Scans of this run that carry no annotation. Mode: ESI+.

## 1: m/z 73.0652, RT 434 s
55.0548 (24);
56.0502 (18);
61.5622 (13);
62.8678 (12);
63.6305 (12);
66.8399 (12);
69.6594 (12);
71.3304 (12);
73.0652 (100)

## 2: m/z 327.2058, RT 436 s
86.0968 (3);
98.9843 (100);
120.0153 (2);
120.0807 (15);
121.0646 (73);
129.1023 (9);
174.9918 (3);
295.8503 (2);
327.2056 (41)

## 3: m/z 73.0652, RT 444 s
55.0548 (13);
56.0501 (41);
60.3419 (8);
60.9710 (8);
64.7404 (8);
73.0654 (100)

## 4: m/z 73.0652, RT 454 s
55.0548 (12);
56.0501 (25);
57.0341 (14);
66.1912 (10);
69.4339 (9);
73.0653 (100)

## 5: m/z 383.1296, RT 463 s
59.0530 (4);
67.0818 (5);
176.1038 (4);
181.0484 (5);
184.7861 (4);
230.2826 (5);
259.0581 (5);
337.6808 (6);
383.1293 (100)

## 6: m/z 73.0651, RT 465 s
55.0547 (25);
56.0501 (29);
58.6441 (12);
58.7708 (11);
73.0653 (100)

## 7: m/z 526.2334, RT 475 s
60.0815 (5);
81.0340 (3);
127.0323 (8);
140.0466 (3);
153.0544 (4);
155.0697 (5);
181.0491 (100);
182.0523 (3);
185.0975 (94);
186.1055 (36);
199.0593 (5);
230.0950 (11);
241.0854 (10);
325.0906 (6)

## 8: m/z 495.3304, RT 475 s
107.0491 (100);
133.0644 (37);
147.0799 (9);
161.0955 (4);
179.1425 (8);
187.1111 (21);
223.0745 (4);
237.0899 (5);
249.1477 (6);
279.1370 (19);
280.1397 (6);
281.1524 (6);
297.1475 (12);
298.1512 (6)

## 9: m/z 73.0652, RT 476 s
52.9637 (5);
55.0549 (12);
56.0501 (33);
58.9541 (5);
62.6937 (6);
70.3551 (5);
73.0653 (100)

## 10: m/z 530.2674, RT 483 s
127.0323 (100);
184.0903 (12);
185.0978 (22);
186.1056 (43);
243.1017 (9);
244.1052 (5);
245.1168 (50);
246.1207 (3);
299.1649 (6);
300.1682 (5);
301.1788 (63);
302.1835 (8);
427.2072 (6);
486.2787 (6)

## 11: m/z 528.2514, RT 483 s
127.0322 (98);
181.0488 (100);
182.0533 (17);
184.0896 (58);
185.0807 (16);
185.0971 (81);
186.1051 (68);
207.1129 (11);
230.0951 (6);
241.0858 (11);
243.1006 (99);
299.1625 (94);
300.1663 (11);
425.1882 (17)

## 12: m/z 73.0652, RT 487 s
55.0548 (15);
56.0501 (43);
61.7215 (8);
64.2913 (10);
73.0653 (100)

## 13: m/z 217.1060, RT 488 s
69.0704 (51);
83.0496 (19);
89.0599 (10);
101.0596 (10);
111.0441 (45);
111.1169 (36);
129.0546 (9);
129.0691 (4);
131.0007 (4);
155.0698 (89);
173.0803 (79);
198.1485 (11);
199.0958 (5);
217.1051 (100)

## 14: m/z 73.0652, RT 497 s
53.6792 (9);
56.0501 (55);
73.0652 (100)

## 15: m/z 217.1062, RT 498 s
69.0704 (55);
83.0494 (14);
83.0857 (10);
89.0597 (9);
95.0855 (13);
101.0597 (9);
111.0441 (43);
111.1168 (29);
129.0696 (8);
131.0013 (9);
155.0697 (78);
163.1474 (12);
173.0804 (82);
217.1052 (100)

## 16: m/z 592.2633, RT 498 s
75.0720 (3);
119.0490 (5);
126.0557 (3);
134.0960 (100);
135.0994 (3);
136.0753 (79);
137.0796 (4);
180.1015 (7);
226.1207 (3);
236.1290 (3);
254.1375 (62);
307.9727 (3);
343.7780 (3);
412.2505 (4)

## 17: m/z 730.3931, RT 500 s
121.0646 (100);
122.0683 (2);
203.1172 (23);
220.1188 (7);
324.1798 (7);
341.1840 (42);
342.1888 (4)

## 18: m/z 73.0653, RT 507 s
55.0547 (15);
56.0501 (19);
73.0653 (100)

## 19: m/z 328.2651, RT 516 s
75.0266 (100);
93.0370 (29);
98.9844 (56);
117.0730 (16);
148.8137 (2);
286.2199 (11);
304.2287 (16)

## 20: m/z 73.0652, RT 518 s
56.0500 (20);
58.1053 (11);
59.6523 (9);
59.7861 (12);
68.5071 (11);
73.0652 (100)

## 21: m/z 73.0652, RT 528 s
51.0063 (7);
51.4146 (9);
51.6604 (8);
56.0500 (22);
68.2640 (7);
73.0651 (100)

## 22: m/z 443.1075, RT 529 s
70.0291 (5);
120.0445 (52);
120.0805 (5);
174.0545 (5);
191.0336 (24);
234.0753 (5);
242.0448 (5);
260.0548 (100);
260.0806 (5);
261.0578 (4);
278.0634 (4);
333.1328 (19);
378.1115 (12);
396.1251 (5)

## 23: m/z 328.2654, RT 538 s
75.0265 (100);
76.0260 (2);
93.0368 (32);
98.9843 (33);
117.0729 (19);
286.2184 (10);
304.2288 (18);
305.2336 (2)

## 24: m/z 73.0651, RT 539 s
53.3484 (9);
55.0548 (11);
56.0501 (42);
59.0814 (8);
60.2314 (9);
61.6315 (9);
67.5128 (10);
73.0653 (100)

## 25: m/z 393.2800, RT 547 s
69.0704 (3);
130.0649 (7);
198.1272 (37);
210.1272 (2);
212.1430 (3);
256.1075 (2);
258.1230 (6);
266.1894 (18);
270.1228 (12);
282.1228 (4);
338.1846 (16);
376.2576 (100);
377.2609 (18)

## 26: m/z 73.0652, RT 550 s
51.0980 (8);
56.0500 (15);
70.4446 (8);
73.0652 (100)

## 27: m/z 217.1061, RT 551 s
57.0705 (3);
69.0704 (46);
83.0495 (17);
89.0601 (5);
95.0857 (3);
101.0597 (5);
111.0441 (33);
111.1166 (21);
129.0546 (5);
129.0702 (5);
155.0698 (82);
173.0805 (70);
199.0960 (3);
217.1051 (100)

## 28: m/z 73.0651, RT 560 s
53.5966 (7);
56.0501 (20);
60.2141 (8);
60.2610 (11);
73.0652 (100)

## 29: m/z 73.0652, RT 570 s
55.0549 (12);
56.0501 (47);
57.7790 (10);
59.8305 (8);
63.4432 (8);
67.0571 (10);
73.0654 (100)

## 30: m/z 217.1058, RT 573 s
55.0548 (4);
69.0704 (21);
83.0495 (14);
89.0597 (4);
95.0856 (3);
101.0596 (4);
111.0440 (37);
111.1167 (13);
129.0544 (3);
155.0698 (67);
173.0804 (61);
174.0844 (2);
199.0956 (4);
217.1049 (100)

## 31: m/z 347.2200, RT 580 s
75.0265 (100);
76.0259 (6);
83.0859 (8);
93.0369 (22);
117.0729 (25);
175.0385 (10);
189.0543 (8);
227.1059 (12);
245.1165 (70);
246.1196 (8);
286.2185 (57);
287.2211 (16);
304.2290 (55);
305.2316 (19)

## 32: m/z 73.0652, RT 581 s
54.4145 (9);
55.0549 (15);
56.0501 (18);
71.4575 (10);
73.0654 (100)

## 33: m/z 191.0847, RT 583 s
59.0498 (13);
101.0601 (2);
119.0489 (8);
121.0284 (2);
149.0228 (88);
150.0262 (26);
191.0850 (100)

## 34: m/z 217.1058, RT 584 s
67.0547 (3);
69.0704 (36);
83.0495 (12);
89.0598 (6);
101.0602 (4);
111.0438 (31);
111.0807 (4);
111.1170 (25);
129.0547 (4);
129.0693 (3);
155.0700 (73);
156.8859 (3);
173.0803 (64);
217.1048 (100)

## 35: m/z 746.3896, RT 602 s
121.0647 (100);
122.0676 (4);
135.0800 (5);
147.0798 (6);
160.0754 (12);
174.0905 (4);
176.1065 (8);
190.1218 (4);
201.1018 (5);
203.1178 (5);
294.1480 (5);
323.1743 (8);
341.1843 (6);
357.1791 (20)

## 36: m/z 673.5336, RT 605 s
75.0265 (100);
93.0368 (30);
117.0728 (34);
286.2193 (16);
304.2290 (23);
328.2650 (10);
360.2372 (2)

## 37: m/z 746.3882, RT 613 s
121.0646 (100);
122.0678 (4);
135.0800 (5);
147.0799 (8);
160.0752 (11);
162.0907 (5);
174.0909 (3);
176.1065 (7);
190.1222 (4);
201.1014 (4);
294.1482 (6);
323.1736 (6);
341.1841 (4);
357.1791 (19)

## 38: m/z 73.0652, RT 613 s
53.4179 (10);
55.6314 (10);
56.0499 (19);
64.1759 (12);
73.0652 (100)

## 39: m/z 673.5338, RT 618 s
75.0266 (100);
93.0369 (28);
117.0729 (39);
286.2189 (13);
304.2292 (23);
328.2635 (11);
360.2373 (7)

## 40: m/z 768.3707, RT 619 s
90.0206 (2);
148.8107 (2);
241.0939 (100);
242.0976 (3);
334.1396 (28);
379.1615 (88);
380.1658 (12);
412.2004 (4);
412.9850 (3);
433.3856 (2);
439.9082 (2);
586.5933 (2)

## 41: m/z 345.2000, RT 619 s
75.0265 (100);
93.0369 (29);
117.0729 (32);
201.0540 (8);
215.1060 (3);
230.2108 (6);
242.2293 (3);
243.1008 (13);
260.2390 (2);
261.1113 (2);
286.2187 (60);
289.1428 (2);
304.2292 (90)

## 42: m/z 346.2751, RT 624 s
75.0265 (100);
76.0260 (3);
93.0368 (25);
117.0729 (20);
230.2104 (5);
242.2292 (6);
260.2395 (3);
286.2185 (50);
287.2212 (6);
304.2289 (52);
305.2309 (7)

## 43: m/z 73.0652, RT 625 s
51.0729 (17);
52.2590 (19);
56.0501 (22);
68.7687 (19);
73.0652 (100)

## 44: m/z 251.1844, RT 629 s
59.0496 (39);
60.9323 (4);
73.9559 (5);
98.9843 (13);
101.0598 (14);
132.0880 (6);
149.0228 (100);
150.0263 (9);
162.0988 (8);
237.2366 (6)

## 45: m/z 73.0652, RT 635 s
52.5197 (22);
73.0653 (100)

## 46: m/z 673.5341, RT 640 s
75.0265 (100);
93.0369 (23);
117.0730 (37);
286.2194 (13);
304.2289 (23);
328.2636 (11);
360.2370 (3)

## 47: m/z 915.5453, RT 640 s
69.0704 (6);
254.0920 (9);
266.0916 (37);
320.1378 (6);
321.1458 (16);
322.1534 (48);
323.1569 (5);
333.1446 (8);
334.1531 (100);
335.1567 (9);
346.1537 (4);
389.2083 (14);
390.2161 (26);
402.2168 (24)

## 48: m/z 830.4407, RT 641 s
121.0647 (100);
122.0684 (3);
135.0802 (3);
147.0802 (6);
160.0758 (8);
176.1065 (6);
266.0925 (6);
322.1558 (7);
323.1761 (10);
334.1530 (12);
341.1862 (7);
357.1789 (34);
390.2159 (7);
402.2173 (9)

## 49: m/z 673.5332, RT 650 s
75.0265 (100);
93.0368 (26);
117.0728 (35);
286.2191 (14);
304.2293 (22);
328.2649 (10);
360.2369 (2)

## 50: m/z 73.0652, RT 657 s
56.6011 (50);
59.4204 (40);
60.2414 (48);
73.0653 (100)

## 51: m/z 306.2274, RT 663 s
57.0705 (4);
67.0547 (3);
69.0705 (3);
75.0266 (27);
76.0259 (12);
76.0298 (4);
77.0232 (5);
93.0368 (12);
95.0860 (3);
243.2311 (9);
261.2430 (5);
287.2216 (100);
288.2186 (44);
306.2290 (59)

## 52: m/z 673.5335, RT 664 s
75.0266 (100);
93.0369 (26);
117.0730 (38);
267.1232 (6);
286.2189 (11);
304.2291 (26);
305.2332 (2);
323.1831 (2);
328.2661 (12);
360.2375 (2)

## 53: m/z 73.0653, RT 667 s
52.9170 (19);
56.1450 (17);
62.9343 (20);
73.0654 (100)

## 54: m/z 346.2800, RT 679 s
75.0266 (100);
76.0260 (3);
93.0369 (25);
117.0729 (30);
230.2110 (5);
242.2298 (3);
261.1107 (5);
286.2187 (57);
287.2216 (8);
304.2291 (77);
305.2327 (12)

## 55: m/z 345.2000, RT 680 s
75.0266 (100);
93.0369 (30);
117.0730 (33);
189.0909 (8);
191.0338 (5);
215.1062 (5);
230.2120 (6);
261.1114 (32);
273.1115 (9);
286.2188 (60);
299.1634 (5);
304.2293 (97);
316.1666 (4);
317.1743 (5)

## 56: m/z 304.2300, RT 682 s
69.0704 (3);
75.0266 (2);
111.1169 (3);
145.0644 (3);
161.0593 (5);
173.0590 (3);
229.1217 (10);
230.1249 (3);
247.1322 (100);
248.1356 (28);
286.2189 (13);
304.2293 (17)

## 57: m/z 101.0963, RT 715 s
58.0658 (22);
59.0611 (100);
64.0919 (12);
74.0968 (16)

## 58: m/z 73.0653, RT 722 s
56.1222 (46);
70.7330 (63);
73.0652 (100)

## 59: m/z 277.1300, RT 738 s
72.9156 (3);
80.9564 (3);
88.9151 (4);
91.0618 (3);
105.0182 (5);
115.0394 (15);
129.0181 (20);
133.0496 (16);
143.8943 (3);
157.0491 (100)

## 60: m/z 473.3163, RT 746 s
83.8746 (2);
114.0916 (3);
148.1680 (2);
163.9377 (2);
193.1267 (2);
289.8602 (2);
305.1284 (24);
306.1363 (3);
310.0538 (3);
361.1906 (100);
362.1953 (14);
363.6825 (2);
417.2531 (5)

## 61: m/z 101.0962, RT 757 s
58.0657 (15);
59.0611 (100);
72.9176 (8);
74.0968 (10)

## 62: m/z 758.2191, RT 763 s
73.0473 (51);
91.0578 (9);
149.0446 (68);
167.0553 (34);
215.0175 (10);
221.0845 (26);
225.0440 (25);
227.0240 (11);
239.0946 (25);
281.0508 (52);
299.0612 (100);
341.0173 (14);
344.9778 (15);
359.0269 (37)

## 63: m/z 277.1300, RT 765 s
100.9702 (4);
115.0391 (21);
125.9584 (4);
129.0182 (11);
133.0491 (6);
157.0491 (100);
171.8498 (5);
175.9672 (5);
185.0454 (4);
254.2851 (5)

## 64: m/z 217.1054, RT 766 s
111.0441 (9);
155.0698 (27);
173.0804 (18);
217.1043 (100)

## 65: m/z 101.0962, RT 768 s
58.0658 (22);
59.0610 (100);
62.9162 (10);
74.0969 (17)

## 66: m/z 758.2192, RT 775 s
73.0473 (59);
91.0575 (14);
149.0446 (36);
167.0552 (39);
221.0842 (30);
225.0426 (24);
239.0941 (14);
276.2678 (9);
281.0497 (41);
299.0608 (100);
341.0144 (11);
344.9753 (24);
355.0683 (12);
359.0244 (48)

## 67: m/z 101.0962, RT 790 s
58.0657 (21);
59.0610 (100);
67.0101 (15);
74.0970 (18)

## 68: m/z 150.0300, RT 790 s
59.0497 (21);
73.0653 (51);
93.0704 (6);
122.0315 (19);
150.0263 (100)

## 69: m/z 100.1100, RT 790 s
55.0548 (43);
58.9967 (17);
59.0609 (98);
83.0859 (100);
100.1123 (50)

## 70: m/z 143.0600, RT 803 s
69.0453 (54);
75.0265 (18);
85.0648 (2);
93.0370 (5);
113.9952 (3);
121.0500 (3);
143.0630 (100)

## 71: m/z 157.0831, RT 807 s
55.0384 (2);
57.9650 (3);
82.9338 (2);
113.9320 (3);
157.0833 (100)

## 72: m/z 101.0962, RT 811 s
58.0657 (11);
59.0610 (100);
60.0450 (5);
74.0970 (19)

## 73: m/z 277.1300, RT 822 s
72.9154 (6);
90.0218 (5);
115.0387 (13);
129.0180 (12);
133.0487 (8);
147.8341 (6);
157.0490 (100)

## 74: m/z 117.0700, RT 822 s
59.0496 (100);
75.0266 (62);
93.0368 (25);
100.1125 (25)

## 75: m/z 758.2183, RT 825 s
73.0472 (46);
91.0574 (11);
149.0448 (65);
167.0554 (27);
221.0847 (29);
225.0426 (12);
239.0947 (27);
281.0515 (48);
299.0603 (100);
341.0153 (14);
344.9758 (13);
359.0287 (46);
415.0345 (11);
655.5145 (8)

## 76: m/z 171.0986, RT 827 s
72.0449 (8);
77.9785 (5);
89.0712 (30);
111.0799 (6);
171.0987 (100)

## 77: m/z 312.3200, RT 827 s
91.0545 (100);
104.9683 (2);
149.0229 (50);
194.8920 (2);
292.0842 (3);
308.6624 (2)

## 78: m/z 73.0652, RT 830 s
50.2223 (16);
50.6359 (19);
51.2134 (17);
59.1097 (20);
70.1940 (27);
73.0652 (100)

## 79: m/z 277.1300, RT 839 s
105.0183 (4);
115.0389 (16);
129.0180 (16);
133.0493 (9);
157.0491 (100);
158.0523 (4);
185.0442 (2)

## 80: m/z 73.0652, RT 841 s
52.0697 (13);
66.0082 (15);
69.6137 (14);
73.0653 (100)

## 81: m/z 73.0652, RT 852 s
60.2615 (20);
73.0653 (100)

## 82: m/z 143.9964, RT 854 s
56.9655 (14);
61.0080 (7);
62.9296 (2);
70.0131 (38);
79.0183 (100);
80.0163 (2);
81.0146 (2);
84.9600 (28);
88.0235 (41);
90.0199 (2);
100.1121 (4);
103.9557 (11);
121.9661 (9)

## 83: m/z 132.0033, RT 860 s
72.9376 (7);
78.9995 (6);
79.0184 (4);
88.0046 (97);
89.0023 (41);
97.0097 (45);
98.0075 (16);
98.9615 (7);
100.0146 (5);
100.9569 (3);
113.9637 (7);
115.9641 (100);
116.9730 (4);
117.9595 (38)

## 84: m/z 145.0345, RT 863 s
62.9297 (4);
72.0093 (2);
78.9976 (4);
81.0148 (5);
84.9600 (3);
85.9459 (4);
90.0199 (2);
97.0078 (2);
100.1123 (16);
103.9558 (22);
104.0088 (27);
121.9662 (18);
122.0192 (100);
126.9718 (9)

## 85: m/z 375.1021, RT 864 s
69.9311 (5);
113.9637 (100);
148.8085 (6);
182.2169 (7);
190.9743 (5);
193.9204 (12);
211.9312 (32);
225.0902 (6);
231.1041 (9);
241.0809 (6);
249.1145 (8);
356.8772 (6)

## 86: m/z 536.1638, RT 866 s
73.0475 (11);
82.0075 (6);
91.0574 (6);
149.0447 (59);
167.0558 (16);
176.0486 (6);
179.0729 (7);
267.8934 (7);
281.0512 (51);
299.0610 (100);
300.0658 (9);
344.9761 (16);
359.0280 (8);
384.1899 (7)

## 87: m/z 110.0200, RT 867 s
56.9654 (4);
67.0547 (3);
72.9377 (29);
77.9992 (5);
79.0182 (6);
80.9861 (3);
82.0864 (3);
87.0044 (100);
88.0046 (4);
88.0234 (4);
90.9481 (6);
96.0096 (13);
97.0098 (4);
100.9415 (2)

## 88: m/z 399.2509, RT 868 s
61.9541 (5);
114.0915 (10);
129.1038 (6);
136.0750 (5);
154.9327 (22);
172.9432 (29);
295.0872 (47);
313.0976 (100);
331.1096 (11)

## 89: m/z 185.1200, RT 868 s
84.9601 (100);
98.9615 (17);
99.9693 (53);
113.9636 (8);
114.9564 (21);
115.9639 (19);
116.9720 (12);
117.9797 (68);
125.9861 (35);
139.9876 (9);
143.0630 (15);
143.9585 (22);
143.9965 (9);
161.9690 (14)

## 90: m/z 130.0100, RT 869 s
70.9422 (2);
72.9376 (5);
77.9991 (4);
86.0067 (3);
87.0043 (39);
88.0045 (3);
96.0095 (4);
111.9683 (7);
112.9666 (4);
113.9636 (100);
115.9637 (2)

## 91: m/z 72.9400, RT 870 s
51.1377 (36);
51.4951 (34);
51.6912 (34);
55.0548 (80);
56.0501 (100);
68.1236 (38);
70.0252 (40);
72.9375 (54)

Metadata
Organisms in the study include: Bacteria, Fungi
MS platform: Q Exactive Plus
Setting: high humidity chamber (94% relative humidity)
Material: building material coupon swab
Title: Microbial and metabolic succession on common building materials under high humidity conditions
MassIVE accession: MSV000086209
